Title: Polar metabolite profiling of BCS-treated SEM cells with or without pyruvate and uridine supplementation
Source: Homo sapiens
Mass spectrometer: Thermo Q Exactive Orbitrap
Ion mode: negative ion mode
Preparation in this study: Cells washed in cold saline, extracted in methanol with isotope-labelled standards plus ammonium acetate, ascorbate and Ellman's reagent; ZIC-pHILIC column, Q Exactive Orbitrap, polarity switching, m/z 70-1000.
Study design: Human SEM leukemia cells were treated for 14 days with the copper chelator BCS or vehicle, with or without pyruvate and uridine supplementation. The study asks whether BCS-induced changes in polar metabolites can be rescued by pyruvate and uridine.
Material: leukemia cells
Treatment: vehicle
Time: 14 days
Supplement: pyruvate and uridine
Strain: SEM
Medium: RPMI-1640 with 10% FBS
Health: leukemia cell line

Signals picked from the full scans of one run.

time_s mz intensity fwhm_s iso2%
162 410.960 2.0e5 20 -
162 149.044 1.0e5 8 -
162 123.045 8.0e4 18 -
163 75.009 1.1e6 8 -
163 83.014 3.8e5 12 -
163 148.989 2.4e5 11 -
163 180.999 1.4e5 8 -
163 382.948 1.0e5 12 -
163 116.080 8.3e4 12 -
163 100.985 7.7e4 14 -
163 258.921 6.5e4 8 -
163 266.013 6.5e4 15 -
165 126.011 9.4e5 9 30
165 178.984 5.0e5 18 -
165 384.963 2.2e5 15 -
165 389.986 1.0e5 15 -
165 93.019 9.5e4 45 -
165 89.027 9.1e4 26 -
165 151.998 8.3e4 12 -
165 126.905 7.2e4 12 -
165 518.930 7.0e4 5 -
165 137.940 6.7e4 20 -
166 414.945 1.0e5 18 -
166 145.051 1.3e5 65 -
166 123.008 7.9e4 9 -
166 183.102 7.4e4 11 -
168 261.937 1.2e6 15 -
168 413.942 7.3e5 18 -
168 310.003 3.8e5 11 -
168 148.988 3.0e5 14 -
168 148.023 2.4e5 65 -
168 72.009 1.9e5 8 -
168 192.067 1.9e5 21 -
168 144.030 1.5e5 20 -
168 440.954 1.3e5 28 -
168 470.949 1.3e5 29 -
168 170.991 1.2e5 9 -
168 306.966 1.2e5 10 -
168 429.022 9.0e4 16 -
168 243.179 8.8e4 5 -
168 415.937 8.5e4 18 -
168 198.954 7.1e4 6 -
169 178.984 4.7e5 20 -
169 115.040 4.6e5 42 -
169 180.996 3.1e5 54 -
169 179.055 2.4e5 14 -
169 200.002 1.7e5 29 -
169 484.926 1.4e5 29 -
169 149.042 1.4e5 20 -
169 284.956 7.5e4 15 -
169 153.979 7.4e4 9 -
169 124.003 7.3e4 11 -
170 468.953 1.1e6 38 -
171 101.061 5.9e5 42 -
171 110.025 2.3e5 99 -
171 549.950 2.0e5 21 -
171 714.927 1.7e5 26 -
171 84.009 1.3e5 23 -
171 112.988 1.1e5 44 -
171 178.051 1.0e5 18 -
171 500.920 1.0e5 32 -
171 92.025 8.0e4 6 -
171 179.059 7.9e4 6 -
171 385.032 7.5e4 5 -
171 103.040 7.1e4 9 -
171 239.129 6.9e4 5 -
172 149.994 3.3e5 68 -
172 123.008 9.8e4 9 -
172 135.045 9.4e4 8 -
172 185.118 8.6e4 15 -
172 146.025 8.2e4 12 -
174 179.000 5.2e5 15 -
174 149.000 3.6e5 32 -
174 364.061 1.3e5 30 -
174 98.025 1.3e5 45 -
174 434.070 1.1e5 23 -
174 163.113 1.1e5 50 -
174 102.002 8.6e4 9 -
174 98.967 8.3e4 11 -
175 178.930 2.2e5 17 -
175 148.946 1.5e5 18 -
175 121.983 1.4e5 56 -
175 132.986 7.6e4 6 -
176 244.945 2.1e5 32 -
177 442.932 8.5e5 29 16
177 87.009 2.9e5 21 -
177 100.040 2.8e5 12 -
177 165.997 2.7e5 69 -
177 223.980 2.1e5 47 -
177 225.981 1.3e5 5 -
177 130.017 1.2e5 27 -
178 150.002 1.5e6 84 -
178 178.984 5.5e5 14 -
178 133.994 3.1e5 72 -
178 123.902 2.1e5 23 -
178 116.035 1.5e5 14 -
178 133.087 1.3e5 15 -
178 371.017 1.1e5 16 -
178 183.102 8.6e4 14 -
178 339.030 8.5e4 23 -
178 223.070 7.6e4 9 -
178 130.931 7.5e4 9 -
178 590.960 6.8e4 12 -
178 346.872 6.4e4 9 -
180 448.966 1.3e6 49 -
180 170.995 9.2e5 70 -
180 353.049 6.0e5 15 5
180 179.992 5.0e5 69 -
180 533.991 3.8e5 15 -
180 149.000 3.6e5 36 -
180 368.965 3.5e5 15 -
180 236.002 3.4e5 3 -
180 148.988 2.9e5 21 -
180 257.981 2.4e5 3 -
180 149.042 1.7e5 24 -
180 149.003 1.2e5 15 -
180 279.992 1.2e5 4 -
180 161.036 1.2e5 26 -
180 184.991 1.1e5 11 -
180 337.906 1.1e5 4 -
180 447.003 1.0e5 15 -
180 169.984 9.8e4 11 -
180 117.056 9.5e4 9 -
180 96.999 8.7e4 9 -
180 114.936 8.5e4 11 -
180 555.975 8.2e4 9 -
180 221.082 7.4e4 5 -
180 121.041 6.6e4 17 -
181 136.994 1.3e6 66 -
181 111.009 5.4e5 15 -
181 179.989 4.6e5 62 -
181 219.968 1.1e5 17 -
181 112.987 9.8e4 11 -
181 311.914 8.0e4 17 -
181 153.992 7.5e4 6 -
181 98.967 6.9e4 8 -
181 512.061 6.8e4 5 -
183 157.051 1.2e5 56 -
183 179.011 7.4e4 6 -
184 122.995 5.5e5 73 -
184 298.003 4.3e5 21 -
184 492.876 3.2e5 23 -
184 399.943 3.0e5 20 -
184 179.006 1.0e5 6 -
184 534.994 9.8e4 12 -
184 133.017 8.8e4 41 -
184 113.061 8.5e4 12 -
186 521.991 1.1e6 17 11
186 179.000 4.0e5 15 -
186 190.054 2.1e5 29 -
186 238.977 1.5e5 6 -
186 145.051 1.2e5 18 -
186 522.853 1.0e5 27 -
186 262.974 1.0e5 6 -
186 173.082 7.8e4 11 -
186 170.991 7.1e4 11 -
187 415.007 1.9e5 21 -
187 407.001 3.6e5 24 -
187 256.046 2.8e5 23 -
187 153.992 2.4e5 6 -
187 123.008 1.8e5 12 -
187 254.013 1.8e5 18 -
187 422.996 1.7e5 3 -
187 178.925 1.3e5 6 -
187 742.954 1.3e5 18 -
187 135.971 1.2e5 11 -
187 199.961 1.0e5 26 -
187 96.977 9.9e4 30 -
187 220.147 9.8e4 6 -
187 118.041 6.7e4 21 -
187 350.975 6.7e4 5 -
189 346.980 7.3e4 13 -
189 209.057 9.4e4 12 -
189 185.987 8.8e4 21 -
189 199.097 8.8e4 14 -
189 370.973 8.1e4 14 -
190 207.995 1.4e5 42 -
190 380.983 1.2e5 22 -
190 185.118 1.1e5 12 -
190 114.019 8.5e4 15 -
190 106.995 7.0e4 8 -
192 379.991 5.8e5 22 -
192 480.891 2.0e5 18 -
192 194.987 1.3e5 23 -
192 100.985 1.1e5 26 -
192 163.985 6.7e4 6 -
193 151.005 1.5e5 50 -
193 348.978 1.3e5 10 -
193 169.098 1.0e5 29 -
193 115.003 9.2e4 6 -
193 161.046 8.5e4 12 -
193 244.007 8.0e4 13 -
193 291.007 7.7e4 7 -
193 399.005 7.0e4 6 -
195 182.975 1.5e5 24 -
195 424.001 1.1e5 4 -
195 280.983 7.7e4 7 -
195 253.217 6.4e4 3 -
196 410.903 2.4e5 19 -
196 381.919 7.1e4 15 -
196 291.982 4.5e5 12 -
196 204.976 3.9e5 13 -
196 186.114 3.6e5 19 -
196 166.985 3.4e5 70 -
196 383.975 2.2e5 28 -
196 322.969 1.7e5 12 -
196 145.014 1.4e5 17 -
196 261.980 8.5e4 3 -
196 285.271 7.3e4 6 -
197 584.910 1.1e5 12 -
198 287.997 6.2e5 18 -
198 292.974 2.0e5 18 -
198 185.082 1.9e5 6 -
198 106.995 1.7e5 6 -
198 148.946 1.5e5 28 -
198 167.010 1.0e5 7 -
198 248.080 8.0e4 30 -
198 672.910 8.0e4 15 -
199 337.980 1.8e5 18 -
199 427.175 8.0e4 6 -
199 75.009 1.1e6 48 -
199 322.980 1.1e6 16 -
199 123.008 9.2e5 9 -
199 248.973 7.1e5 78 -
199 161.009 5.5e5 13 -
199 186.004 5.2e5 16 -
199 85.029 5.2e5 25 -
199 212.973 4.1e5 18 -
199 151.999 3.6e5 13 -
199 204.981 2.6e5 16 -
199 178.929 2.2e5 22 -
199 173.009 1.9e5 6 -
199 94.996 1.9e5 6 -
199 324.976 1.6e5 9 -
199 277.975 1.5e5 15 -
199 245.981 1.2e5 4 -
199 102.742 1.2e5 12 -
199 230.962 8.8e4 7 -
199 393.990 8.5e4 6 -
199 146.025 8.3e4 6 -
199 244.026 8.2e4 4 -
199 350.975 7.8e4 6 -
201 135.030 8.1e5 24 -
201 552.934 3.1e5 10 -
201 171.013 3.1e5 16 -
201 183.983 2.7e5 13 -
201 71.014 2.3e5 18 -
201 153.988 2.1e5 15 -
201 908.839 2.0e5 15 -
201 347.026 1.8e5 18 -
201 261.149 1.6e5 6 -
201 235.170 1.5e5 3 -
201 113.960 1.2e5 9 -
201 246.989 1.1e5 7 -
201 334.998 7.4e4 13 -
202 323.983 1.5e5 25 -
202 458.842 1.3e5 22 -
202 461.907 9.2e5 30 -
202 148.988 2.8e5 12 -
202 212.002 1.8e5 6 -
202 149.042 1.4e5 10 -
202 150.998 1.2e5 56 -
202 265.148 1.0e5 6 -
204 89.024 9.7e5 45 -
204 220.018 4.9e5 11 -
204 178.983 3.9e5 7 -
204 179.056 2.1e5 13 -
204 106.995 2.0e5 7 -
204 154.015 1.5e5 16 -
204 159.066 1.0e5 7 -
204 411.179 9.8e4 7 -
204 249.170 7.3e4 6 -
204 341.957 6.8e4 6 -
205 168.966 5.0e5 37 -
205 224.986 1.4e5 6 -
205 400.949 9.4e4 15 -
205 242.004 9.3e4 4 -
205 277.181 7.9e4 4 -
205 96.977 7.6e4 6 -
207 151.963 1.1e6 37 -
207 260.923 6.1e5 28 -
207 876.869 4.7e5 18 -
207 886.858 3.1e5 18 -
207 153.988 3.0e5 9 -
207 878.865 2.0e5 7 -
207 88.004 1.9e5 100 -
208 404.930 1.2e5 18 -
208 195.004 5.5e5 81 -
208 184.952 3.8e5 10 -
208 367.981 3.5e5 21 -
208 427.179 2.4e5 5 -
208 172.954 1.7e5 7 -
208 155.988 1.6e5 9 -
208 169.008 1.6e5 13 -
208 122.025 1.5e5 10 -
208 230.994 1.5e5 10 -
208 108.975 1.4e5 12 -
208 145.051 1.2e5 7 -
208 140.971 1.1e5 7 -
208 161.046 1.1e5 6 -
210 85.029 5.9e5 16 -
210 184.969 3.0e5 13 -
210 135.945 1.9e5 9 -
210 230.962 1.8e5 9 -
210 149.042 1.2e5 7 -
210 95.991 9.5e4 6 -
210 236.105 6.8e4 4 -
211 458.976 1.6e5 25 -
211 428.000 1.4e5 6 -
211 426.705 3.4e5 9 -
211 106.995 2.9e5 7 -
211 402.968 2.6e5 22 -
211 877.871 2.1e5 6 -
211 199.960 1.9e5 6 -
211 95.980 1.8e5 59 -
211 154.014 1.5e5 6 -
211 262.961 9.7e4 7 -
211 240.996 8.8e4 15 -
212 341.957 1.3e5 6 -
212 366.022 1.1e5 21 -
213 854.889 1.5e6 22 -
213 167.989 1.5e6 41 -
213 426.967 1.1e6 6 -
213 856.886 4.2e5 19 -
213 414.938 3.9e5 13 -
213 392.986 2.7e5 34 -
213 116.964 1.4e5 7 -
213 269.049 1.4e5 7 -
213 261.149 1.1e5 6 -
214 190.970 4.5e5 9 -
214 209.003 4.4e5 60 -
214 106.995 4.3e5 6 -
214 844.898 4.1e5 9 -
214 83.014 2.5e5 34 -
214 167.958 1.9e5 18 -
214 308.960 1.7e5 13 -
214 151.989 1.5e5 12 -
214 326.188 1.1e5 6 -
216 293.967 1.3e6 27 -
216 139.989 7.7e5 7 -
216 212.965 5.2e5 21 -
216 153.988 4.4e5 9 -
216 106.736 3.8e5 28 -
216 151.993 2.7e5 28 -
217 111.009 1.5e6 41 -
217 268.046 1.2e6 21 -
217 430.930 1.1e6 35 -
217 130.023 6.3e5 10 -
217 855.891 5.1e5 22 -
217 139.963 4.7e5 22 -
217 152.996 3.1e5 6 -
217 199.948 2.7e5 19 -
217 154.996 2.1e5 9 -
217 295.964 2.0e5 15 -
217 126.986 2.0e5 12 -
217 185.028 1.9e5 13 -
217 83.991 1.6e5 15 -
218 311.170 1.0e6 3 -
218 379.009 9.5e5 3 -
218 325.186 8.3e5 3 -
218 416.947 5.9e5 19 -
218 462.901 4.8e5 33 -
218 520.964 3.9e5 5 -
218 297.155 3.6e5 4 -
218 426.709 3.6e5 6 -
218 339.201 3.3e5 3 -
218 448.920 3.1e5 27 -
218 426.907 1.2e6 12 -
218 384.944 3.8e5 15 -
220 101.024 1.0e6 12 -
220 106.996 5.5e5 6 -
220 125.998 2.6e5 7 -
221 427.174 4.0e5 4 -
221 185.960 1.2e6 34 -
221 122.007 7.1e5 81 -
221 394.764 4.7e5 7 -
221 73.029 3.7e5 13 -
221 139.023 3.1e5 18 -
221 290.957 2.3e5 16 -
221 153.039 2.3e5 12 -
223 114.968 1.5e6 31 -
223 99.009 9.4e5 22 -
223 94.996 8.3e5 9 -
223 216.933 6.1e5 38 -
224 395.168 8.7e5 5 -
224 164.018 6.0e5 16 -
224 212.984 4.4e5 6 -
225 258.098 3.5e5 5 -
225 426.703 3.3e5 3 -
226 200.956 6.2e5 26 -
226 87.996 5.0e5 9 -
226 155.989 4.1e5 9 -
227 230.947 1.1e6 38 -
227 94.996 1.1e6 6 -
228 325.185 2.7e5 6 -
229 394.759 1.4e6 8 -
229 153.007 1.2e6 35 -
229 229.954 8.2e5 21 -
229 155.963 5.8e5 15 -
229 231.954 5.0e5 9 -
